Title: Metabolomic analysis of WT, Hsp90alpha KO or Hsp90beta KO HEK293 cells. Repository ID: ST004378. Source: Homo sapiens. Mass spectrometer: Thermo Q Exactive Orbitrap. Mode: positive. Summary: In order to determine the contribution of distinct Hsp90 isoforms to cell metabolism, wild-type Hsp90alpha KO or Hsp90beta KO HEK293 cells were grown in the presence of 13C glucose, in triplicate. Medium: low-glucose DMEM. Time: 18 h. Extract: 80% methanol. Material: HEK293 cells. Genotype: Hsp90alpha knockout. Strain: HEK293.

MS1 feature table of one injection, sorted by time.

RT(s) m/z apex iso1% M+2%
694 373.322 5.8e4 - -
694 229.227 5.1e4 - -
694 438.124 2.9e4 - -
696 134.050 3.1e5 - -
696 144.065 2.6e5 - -
696 380.129 2.6e5 - -
696 328.125 1.2e5 - -
696 305.029 8.4e4 - -
696 382.136 7.5e4 - -
696 519.178 7.2e4 - -
696 308.066 7.1e4 - -
696 340.080 6.8e4 - -
696 202.071 5.7e4 - -
696 318.048 5.7e4 - -
696 227.061 4.5e4 - -
697 219.097 4.1e5 10 -
697 148.079 3.3e5 - -
697 268.102 2.7e5 - -
697 134.040 2.2e5 - -
697 144.982 1.8e5 - -
697 346.027 1.1e5 - -
697 143.072 8.4e4 - -
697 258.074 8.0e4 - -
697 126.091 6.6e4 - -
697 165.113 6.4e4 - -
697 222.107 6.2e4 - -
697 441.121 6.0e4 - -
697 151.064 5.5e4 - -
697 172.133 4.9e4 - -
697 318.129 4.1e4 - -
698 435.101 4.1e5 16 13
698 315.149 1.9e5 - -
698 132.065 1.2e5 - -
698 177.062 1.1e5 - -
698 190.107 1.1e5 - -
698 275.052 8.4e4 - -
698 366.114 8.1e4 - -
698 333.086 7.2e4 - -
698 653.108 5.6e4 - -
698 172.169 4.7e4 - -
